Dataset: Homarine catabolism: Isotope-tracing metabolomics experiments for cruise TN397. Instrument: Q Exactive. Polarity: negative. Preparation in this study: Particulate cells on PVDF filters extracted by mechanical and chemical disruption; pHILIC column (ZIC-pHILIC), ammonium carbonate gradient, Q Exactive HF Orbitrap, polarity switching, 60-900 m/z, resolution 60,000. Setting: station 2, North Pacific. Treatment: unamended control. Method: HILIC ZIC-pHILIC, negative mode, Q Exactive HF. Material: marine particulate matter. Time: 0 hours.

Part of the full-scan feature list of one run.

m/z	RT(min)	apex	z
74.9926	15.96	9.1e5	-
61.9871	15.97	1.7e6	-
98.9657	15.97	7.7e5	-
61.0166	16.01	1.4e6	-
90.9702	16.01	1.2e6	-
116.9275	16.04	6.0e5	-
61.9871	16.05	1.8e6	-
65.0133	16.11	2.4e6	1
82.0287	16.11	9.9e5	1
131.0354	16.11	9.8e5	-
66.0085	16.11	8.9e5	-
163.0618	16.11	7.4e5	1
133.0510	16.11	7.3e5	1
121.0509	16.11	6.8e5	-
86.0236	16.11	6.3e5	-
61.9871	16.18	1.5e6	-
120.0557	16.21	7.4e5	1
61.9871	16.27	1.6e6	-
90.9702	16.27	1.2e6	-
81.0446	16.28	6.3e5	-
98.9657	16.30	1.2e6	-
82.0287	16.33	6.5e5	-
105.0447	16.33	5.8e5	-
96.9686	16.35	3.7e6	1
80.9640	16.47	7.8e5	-
116.9275	16.49	6.7e5	-
122.0349	16.49	6.2e5	-
61.9871	16.55	1.5e6	-
90.9702	16.55	1.3e6	-
61.9871	16.60	1.4e6	-
80.9640	16.64	7.4e5	-
90.0086	16.64	6.1e5	-
121.0509	16.64	5.7e5	-
61.0167	16.66	7.0e5	-
120.0557	16.72	7.2e5	-
122.0349	16.72	6.7e5	-
61.9871	16.74	1.4e6	-
82.0287	16.74	7.1e5	1
80.9640	16.81	7.7e5	-
61.9871	16.83	1.5e6	-
96.9590	16.83	7.8e5	-
96.9590	16.89	7.8e5	-
96.9590	17.02	6.2e5	-
132.0557	17.10	1.2e6	-
116.9275	17.10	1.1e6	-
61.0165	17.10	7.0e5	-
134.0350	17.10	5.9e5	-
122.0349	17.11	6.8e5	-
96.9590	17.18	6.4e5	-
132.0557	17.24	1.2e6	-
136.0507	17.24	7.9e5	-
82.0286	17.24	7.0e5	-
122.0349	17.24	6.5e5	-
80.9640	17.27	8.5e5	-
105.0447	17.28	7.5e5	-
61.9871	17.30	1.5e6	-
82.0399	17.30	7.6e5	-
76.9868	17.30	7.2e5	-
95.0239	17.30	5.9e5	-
96.9590	17.36	1.5e6	-
90.9702	17.36	1.4e6	-
82.0286	17.41	6.7e5	1
90.9702	17.44	1.4e6	-
116.9275	17.46	9.2e5	-
122.0349	17.47	6.4e5	-
61.9871	17.55	1.4e6	-
214.0705	17.56	1.1e6	-
156.0117	17.58	7.8e6	-
80.9640	17.60	1.1e6	-
132.0557	17.61	1.2e6	-
68.0130	17.61	1.1e6	-
82.0399	17.61	6.9e5	-
61.9871	17.67	1.5e6	-
61.0166	17.80	6.6e5	-
132.0557	17.84	1.1e6	-
122.0349	17.84	7.1e5	-
82.0287	17.84	6.9e5	-
61.9871	17.86	1.4e6	-
122.0349	18.17	6.1e5	1
80.9640	18.34	7.1e5	-
107.0352	18.58	2.3e6	-
131.0354	18.58	6.6e5	-
122.0349	18.58	5.8e5	1
61.9871	18.61	1.1e6	-
122.0349	18.66	6.9e5	-
61.9871	18.72	1.3e6	-
80.9640	18.75	7.3e5	-
238.8917	18.83	1.5e6	-
61.0165	18.83	8.2e5	-
118.9412	18.83	7.6e5	-
80.9640	18.83	7.2e5	-
61.0174	18.84	6.8e5	-
61.9871	18.94	1.2e6	-
107.0352	19.02	1.9e6	-
145.0511	19.02	8.0e5	1
80.9640	19.02	7.7e5	-
122.0349	19.02	6.6e5	-
148.0508	19.02	6.6e5	1
96.9590	19.09	9.3e5	-
61.0174	19.16	6.2e5	-
132.0557	19.17	7.1e5	-
92.0243	19.19	8.4e5	-
76.9868	19.19	5.8e5	-
61.9871	19.20	1.1e6	-
80.9640	19.22	7.6e5	-
61.9871	19.31	1.1e6	-
80.9640	19.41	6.9e5	-
80.9640	19.63	8.5e5	-
122.0349	19.63	7.2e5	-
61.9871	19.67	1.2e6	-
76.9868	19.67	8.7e5	-
66.0085	19.67	6.2e5	-
76.9868	19.78	6.8e5	-
61.9871	19.80	1.4e6	-
122.0349	19.80	6.8e5	-
96.9590	19.81	2.6e6	-
90.9702	19.81	1.7e6	-
61.0167	19.81	9.4e5	-
80.9640	19.83	8.5e5	-
136.0507	19.92	8.4e5	-
61.9871	19.94	1.3e6	-
66.0085	20.01	6.2e5	-
122.0349	20.23	9.2e5	-
106.0400	20.25	9.4e6	-
132.0558	20.25	1.3e6	-
136.0507	20.25	1.0e6	-
82.0287	20.25	8.4e5	1
81.0447	20.25	7.9e5	-
82.0399	20.25	7.5e5	-
120.0557	20.25	7.4e5	1
107.0240	20.25	6.8e5	1
131.0354	20.25	6.2e5	-
93.0083	20.25	5.7e5	-
61.9871	20.26	1.2e6	-
94.9795	20.44	1.3e6	-
61.9871	20.47	1.3e6	-
76.9868	20.47	9.4e5	-
80.9640	20.50	8.3e5	-
107.0352	20.59	2.6e6	-
122.0349	20.59	9.3e5	-
105.0447	20.59	7.4e5	-
95.0240	20.59	6.5e5	-
90.0086	20.59	6.1e5	-
90.9702	20.62	1.7e6	-
80.9640	20.62	1.1e6	-
136.0507	20.67	8.9e5	-
76.9869	20.68	7.9e5	-
61.0165	20.70	6.0e5	-
61.9871	20.73	1.2e6	-
61.9871	20.93	1.1e6	-
122.0349	21.00	8.5e5	-
90.9702	21.01	1.8e6	-
163.0618	21.01	7.5e5	-
120.0557	21.01	7.4e5	-
130.0401	21.01	6.2e5	-
76.9868	21.07	8.6e5	-
122.0349	21.09	9.0e5	-
82.0287	21.09	8.7e5	-
124.0506	21.09	5.9e5	1
61.9871	21.14	1.2e6	-
61.0165	21.20	6.6e5	-
82.0287	21.25	9.5e5	-
81.0447	21.25	8.5e5	-
95.0240	21.25	8.0e5	-
82.0399	21.25	7.8e5	-
107.0240	21.25	6.1e5	-
61.9871	21.34	1.3e6	-
80.9640	21.39	7.8e5	-
86.0236	21.40	7.5e5	-
82.0399	21.40	7.1e5	-
61.0166	21.46	6.5e5	-
80.9640	21.57	8.5e5	-
80.9640	21.64	8.1e5	-
95.0239	21.67	6.9e5	-
120.0557	21.68	7.0e5	-
131.0354	21.68	6.9e5	-
90.9702	21.71	1.8e6	-
80.9640	21.73	8.7e5	-
82.0286	21.76	7.8e5	-
145.0511	21.78	9.5e5	-
105.0447	21.78	7.5e5	-
132.0558	21.79	1.4e6	-
122.0349	21.79	1.1e6	-
136.0507	21.79	1.1e6	-
82.0399	21.79	7.0e5	-
107.0240	21.79	6.8e5	-
86.0236	21.79	6.6e5	-
110.0349	21.79	6.5e5	-
96.9590	21.79	6.3e5	-
107.0433	21.79	5.8e5	-
61.9871	21.81	1.2e6	-
61.9871	21.96	1.1e6	-
122.0349	22.09	9.8e5	-
61.9871	22.13	1.2e6	-
122.0349	22.23	1.1e6	-
82.0287	22.23	9.7e5	-
105.0447	22.23	7.4e5	-
80.9640	22.29	8.2e5	-
107.0240	22.35	6.4e5	-
118.0400	22.35	5.8e5	-
124.0506	22.35	5.8e5	-
92.0243	22.40	1.4e6	-
76.9869	22.40	1.1e6	-
122.0349	22.40	1.1e6	-
136.0507	22.40	1.0e6	-
82.0287	22.40	9.8e5	-
95.0240	22.40	8.1e5	-
134.0350	22.40	7.8e5	-
82.0399	22.40	7.6e5	-
66.0085	22.40	7.4e5	-
90.0086	22.40	6.1e5	-
93.0083	22.40	6.0e5	-
121.0509	22.40	5.8e5	-
91.0290	22.42	2.1e6	-
65.0133	22.42	2.0e6	-
61.9871	22.42	1.2e6	-
120.0557	22.42	7.1e5	-
61.0165	22.46	5.8e5	-
80.9640	22.49	7.9e5	-
82.0287	22.68	7.6e5	-
122.0349	22.78	9.2e5	-
82.0287	22.82	9.2e5	-
97.0396	22.82	6.1e5	-
76.9869	22.84	1.1e6	-
66.0085	22.84	7.4e5	-
136.0507	22.88	1.1e6	-
122.0349	22.90	1.2e6	-
132.0558	22.90	1.1e6	-
95.0240	22.90	8.0e5	-
107.0240	22.90	7.1e5	-
131.0354	22.90	6.1e5	-
74.0236	22.90	5.9e5	-
96.9590	22.98	6.9e5	-
80.9640	22.99	7.9e5	-
61.0167	23.01	9.0e5	-
122.0349	23.24	1.1e6	-
92.0243	23.24	1.1e6	-
76.9869	23.26	1.2e6	-
80.9640	23.26	7.3e5	-
61.0166	23.26	6.6e5	-
76.9868	23.32	1.1e6	-
122.0349	23.32	9.8e5	-
80.9640	23.43	8.1e5	-
136.0507	23.46	8.4e5	-
61.0172	23.50	6.2e5	-
76.9868	23.54	1.2e6	-
122.0349	23.56	1.1e6	-
97.0396	23.56	6.0e5	-
61.9872	23.59	7.1e5	-
94.9795	23.61	1.3e6	-
75.0076	23.65	5.7e5	-
98.0236	23.68	7.8e5	-
86.0236	23.72	8.2e5	-
107.0240	23.76	8.3e5	-
99.0189	23.76	6.4e5	-
61.9871	23.79	8.6e5	-
75.0076	23.79	6.5e5	-
80.9640	23.86	9.2e5	-
82.0287	23.86	8.2e5	-
107.0240	23.89	8.9e5	-
74.0236	23.89	7.4e5	-
108.0192	23.89	6.8e5	-
99.0189	23.89	6.6e5	-
125.0346	23.89	6.6e5	-
97.0396	23.89	6.6e5	-
61.0166	23.92	6.2e5	-
113.0346	24.03	5.9e5	-
80.9640	24.05	9.6e5	-
111.0189	24.05	6.1e5	-
80.9640	24.09	9.6e5	-
61.0166	24.14	6.4e5	-
61.9871	24.17	9.2e5	-
80.9640	24.23	1.1e6	-
82.0287	24.23	1.0e6	1
111.0189	24.23	7.5e5	1
93.0083	24.23	5.7e5	-
96.0080	24.25	6.8e5	-
66.0085	24.25	6.5e5	-
83.0239	24.27	5.0e6	-
95.0240	24.27	1.1e6	-
107.0240	24.27	1.1e6	-
125.0346	24.27	9.1e5	-
108.0192	24.27	7.2e5	-
65.9973	24.27	7.1e5	-
113.0346	24.33	7.1e5	-
96.0080	24.33	6.6e5	-
80.9640	24.34	1.0e6	-
69.0082	24.34	6.2e5	-
121.0397	24.39	5.8e5	-
109.0396	24.41	3.6e6	-
97.0396	24.42	8.1e5	-
111.0189	24.42	7.6e5	-
108.0192	24.42	7.3e5	1
76.9869	24.45	3.7e6	-
73.0157	24.45	1.6e6	-
65.0133	24.45	1.2e6	-
74.0236	24.45	1.1e6	-
82.0287	24.52	1.1e6	-
99.0189	24.52	9.2e5	-
113.0346	24.52	7.2e5	-
108.0192	24.56	6.7e5	-
80.9640	24.58	1.0e6	-
82.0286	24.59	9.6e5	-
97.0396	24.59	8.4e5	-
98.0236	24.64	1.7e6	-
136.0507	24.64	1.3e6	-
92.0243	24.64	1.2e6	-
95.0240	24.64	1.2e6	-
82.0287	24.64	1.1e6	-
111.0189	24.64	7.5e5	1
76.9868	24.66	1.3e6	-
99.0189	24.66	9.8e5	-
125.0346	24.66	9.3e5	-
108.0192	24.73	6.3e5	-
80.9640	24.75	1.0e6	-
61.9871	24.75	8.0e5	-
82.0287	24.78	8.8e5	-
80.9640	24.81	9.1e5	-
95.0239	24.86	1.0e6	-
99.0189	24.86	9.8e5	-
96.0080	24.86	7.0e5	-
80.9640	24.87	1.0e6	-
75.0076	24.87	9.6e5	-
94.9795	24.87	8.0e5	-
121.0397	24.89	5.9e5	-
68.0130	24.91	3.4e6	-
86.0236	24.91	1.3e6	-
82.0287	24.91	9.8e5	-
99.0189	24.91	9.3e5	-
97.0396	24.91	7.5e5	-
111.0189	24.91	7.4e5	-
137.0347	24.91	5.8e5	-
108.0193	24.92	6.5e5	-
80.9640	24.95	1.0e6	-
